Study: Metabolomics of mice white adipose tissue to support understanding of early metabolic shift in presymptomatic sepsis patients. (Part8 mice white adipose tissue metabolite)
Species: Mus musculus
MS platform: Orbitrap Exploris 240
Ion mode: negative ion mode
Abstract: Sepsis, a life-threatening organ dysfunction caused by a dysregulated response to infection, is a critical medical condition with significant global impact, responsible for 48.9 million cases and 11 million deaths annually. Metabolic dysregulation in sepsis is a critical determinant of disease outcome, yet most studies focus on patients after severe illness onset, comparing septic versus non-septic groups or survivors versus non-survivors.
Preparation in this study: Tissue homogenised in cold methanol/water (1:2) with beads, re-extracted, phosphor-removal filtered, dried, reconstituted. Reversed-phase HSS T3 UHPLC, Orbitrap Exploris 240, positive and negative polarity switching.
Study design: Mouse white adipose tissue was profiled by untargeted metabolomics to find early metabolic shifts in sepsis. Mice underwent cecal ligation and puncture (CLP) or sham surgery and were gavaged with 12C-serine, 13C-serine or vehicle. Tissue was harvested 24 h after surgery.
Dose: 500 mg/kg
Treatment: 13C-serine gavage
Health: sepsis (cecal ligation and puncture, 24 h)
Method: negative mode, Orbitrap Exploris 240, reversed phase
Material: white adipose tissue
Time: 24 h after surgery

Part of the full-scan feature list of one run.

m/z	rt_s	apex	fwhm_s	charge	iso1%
426.829	579	4.6e4	42	-	-
131.944	579	3.2e4	9	-	-
321.872	579	3.0e4	13	-	-
288.936	579	4.0e4	45	-	-
372.900	580	3.9e4	22	-	-
556.721	580	3.4e4	4	-	-
223.901	581	1.2e5	14	-	-
219.950	581	1.1e5	7	-	-
200.859	581	6.0e4	4	-	-
158.939	581	6.0e4	11	-	-
283.856	581	4.4e4	21	-	-
241.914	581	4.1e4	7	-	-
209.918	581	3.7e4	8	-	-
204.974	581	3.7e4	22	-	-
436.060	581	4.3e4	3	-	-
507.876	581	4.0e4	13	-	-
191.946	581	3.9e4	9	-	-
466.797	581	3.0e4	9	-	-
446.088	582	5.9e4	3	-	-
320.834	582	4.3e4	14	-	-
325.907	582	4.3e4	103	-	-
480.811	582	4.2e4	41	-	-
221.842	582	3.4e4	5	-	-
673.742	582	3.1e4	7	-	-
598.854	583	4.9e4	48	-	-
573.789	583	4.1e4	40	-	-
766.695	583	3.9e4	37	-	-
539.826	583	3.5e4	24	-	-
176.949	583	3.3e4	16	-	-
219.951	583	7.3e4	7	-	-
330.899	583	3.6e4	35	-	-
318.872	583	3.1e4	7	-	-
535.807	583	3.1e4	7	-	-
212.921	584	5.6e4	36	-	-
228.897	584	3.2e4	5	-	-
606.221	585	8.2e4	5	-	-
616.250	585	5.2e4	3	-	-
117.000	585	3.0e4	5	-	-
471.327	585	1.0e5	4	-	-
793.691	585	4.3e4	47	-	-
544.819	586	4.7e4	39	-	-
309.857	586	4.2e4	37	-	-
324.908	586	3.1e4	10	-	-
285.853	586	3.0e4	16	-	-
256.921	587	3.8e4	11	-	-
384.874	587	3.8e4	18	-	-
414.851	587	3.4e4	26	-	-
203.074	587	3.1e4	11	-	-
452.923	587	4.3e4	31	-	-
132.923	587	3.7e4	29	-	-
624.708	587	3.3e4	11	-	-
365.884	587	3.1e4	26	-	-
606.787	587	3.1e4	10	-	-
530.792	588	3.9e4	39	-	-
494.815	588	3.3e4	7	-	-
83.931	588	3.2e4	7	-	-
519.778	588	3.2e4	17	-	-
126.905	588	3.0e4	5	-	-
690.750	589	4.1e4	46	-	-
306.908	589	3.8e4	35	-	-
518.831	589	3.6e4	17	-	-
141.868	589	3.1e4	8	-	-
178.904	590	4.5e4	64	-	-
271.874	590	3.9e4	43	-	-
256.868	590	3.3e4	38	-	-
598.780	590	3.0e4	7	-	-
157.863	590	3.0e4	11	-	-
241.914	591	5.7e4	22	-	-
353.212	591	4.3e4	3	-	-
136.906	591	3.5e4	4	-	-
216.870	591	3.5e4	34	-	-
284.878	591	3.4e4	5	-	-
131.944	591	3.2e4	4	-	-
219.950	591	1.1e5	9	-	-
276.896	591	4.0e4	18	-	-
285.853	591	3.6e4	4	-	-
349.867	592	5.6e4	14	-	-
748.725	592	3.9e4	17	-	-
189.940	593	4.0e4	31	-	-
756.740	593	3.8e4	11	-	-
159.008	593	4.0e4	17	-	-
612.749	593	3.6e4	5	-	-
209.919	594	5.3e4	9	-	-
541.824	594	4.5e4	106	-	-
102.934	595	6.6e4	5	-	-
218.867	595	3.2e4	9	-	-
223.901	596	1.1e5	7	-	-
187.098	596	4.1e4	20	-	-
100.953	596	4.0e4	32	-	-
221.842	596	3.8e4	9	-	-
403.849	596	3.4e4	15	-	-
535.807	596	3.0e4	9	-	-
175.962	597	5.1e4	30	-	-
276.874	597	4.8e4	84	-	-
302.874	597	3.9e4	32	-	-
174.926	597	3.8e4	22	-	-
181.907	597	3.5e4	15	-	-
673.743	597	3.1e4	10	-	-
219.950	597	9.8e4	16	-	-
204.018	597	5.6e4	132	-	-
263.866	597	5.1e4	87	-	-
778.712	597	4.0e4	13	-	-
405.193	597	3.9e4	3	-	-
515.823	597	3.7e4	19	-	-
446.833	597	3.1e4	11	-	-
191.946	598	3.4e4	5	-	-
308.864	599	4.7e4	20	-	-
102.934	599	6.5e4	4	-	-
619.016	599	6.5e4	3	-	-
585.981	599	6.2e4	3	-	-
127.942	599	4.5e4	25	-	-
306.925	599	3.4e4	16	-	-
223.901	601	1.4e5	24	-	-
134.895	601	9.6e4	5	-	-
200.859	601	6.6e4	5	-	-
121.905	601	6.5e4	31	-	-
147.947	601	5.3e4	53	-	-
165.844	601	4.4e4	17	-	-
678.796	601	4.1e4	28	-	-
328.891	601	3.3e4	30	-	-
463.890	601	3.7e4	24	-	-
141.936	601	3.3e4	5	-	-
588.331	602	1.4e5	5	1	50
223.951	602	4.1e4	47	-	-
407.187	603	1.4e5	7	1	27
102.933	603	6.5e4	5	-	-
485.130	603	6.0e4	5	-	-
250.884	603	5.4e4	28	-	-
257.920	603	5.3e4	98	-	-
424.178	603	5.3e4	8	-	-
689.094	603	3.4e4	5	-	-
328.098	603	2.0e5	5	-	-
390.099	603	6.8e4	3	-	-
380.070	603	5.3e4	3	-	-
475.175	603	5.1e4	5	-	-
553.118	603	4.8e4	7	-	-
576.862	603	4.4e4	24	-	-
357.922	603	4.0e4	34	-	-
348.839	603	4.0e4	7	-	-
204.897	603	3.3e4	15	-	-
145.925	603	3.3e4	14	-	-
500.279	604	9.0e4	5	-	-
314.848	604	3.4e4	7	-	-
476.278	604	8.5e4	4	-	-
407.879	604	4.0e4	31	-	-
756.740	604	3.3e4	14	-	-
238.858	605	5.4e4	109	-	-
266.896	605	4.1e4	26	-	-
451.808	605	3.1e4	3	-	-
228.897	605	3.0e4	7	-	-
398.887	605	3.0e4	19	-	-
214.926	605	3.0e4	14	-	-
511.828	606	7.3e4	16	-	-
319.890	606	3.3e4	16	-	-
294.880	606	4.6e4	99	-	-
297.925	606	4.1e4	44	-	-
146.884	606	3.5e4	3	-	-
346.864	607	4.9e4	139	-	-
83.931	607	4.2e4	7	-	-
333.864	607	3.2e4	24	-	-
102.934	608	7.9e4	7	-	-
327.906	608	4.2e4	64	-	-
157.863	608	3.1e4	10	-	-
679.705	608	3.5e4	8	-	-
744.784	608	3.4e4	6	-	-
119.033	608	3.3e4	15	-	-
496.790	608	3.2e4	20	-	-
165.844	609	3.9e4	22	-	-
669.749	609	3.8e4	46	-	-
305.870	609	3.3e4	23	-	-
173.876	609	3.3e4	5	-	-
219.950	610	9.1e4	12	-	-
224.909	610	5.0e4	49	-	-
657.717	610	3.0e4	5	-	-
159.008	612	3.4e4	11	-	-
477.778	612	3.3e4	22	-	-
330.899	612	3.6e4	7	-	-
525.772	612	3.3e4	7	-	-
209.919	613	4.0e4	3	-	-
394.818	613	3.6e4	15	-	-
202.929	613	3.5e4	10	-	-
127.942	613	3.5e4	9	-	-
403.849	613	3.4e4	32	-	-
149.004	614	4.4e4	67	-	-
293.179	614	3.3e4	10	-	-
136.906	614	3.1e4	13	-	-
616.768	614	4.1e4	7	-	-
372.900	614	3.5e4	10	-	-
488.808	615	3.2e4	11	-	-
557.871	615	3.1e4	6	-	-
468.816	616	4.6e4	34	-	-
483.792	616	3.3e4	7	-	-
319.890	616	3.1e4	31	-	-
380.922	616	4.4e4	177	-	-
216.870	616	3.6e4	12	-	-
343.893	616	3.6e4	10	-	-
690.749	617	4.1e4	18	-	-
130.984	617	3.7e4	23	-	-
518.831	617	3.6e4	20	-	-
124.891	617	3.5e4	14	-	-
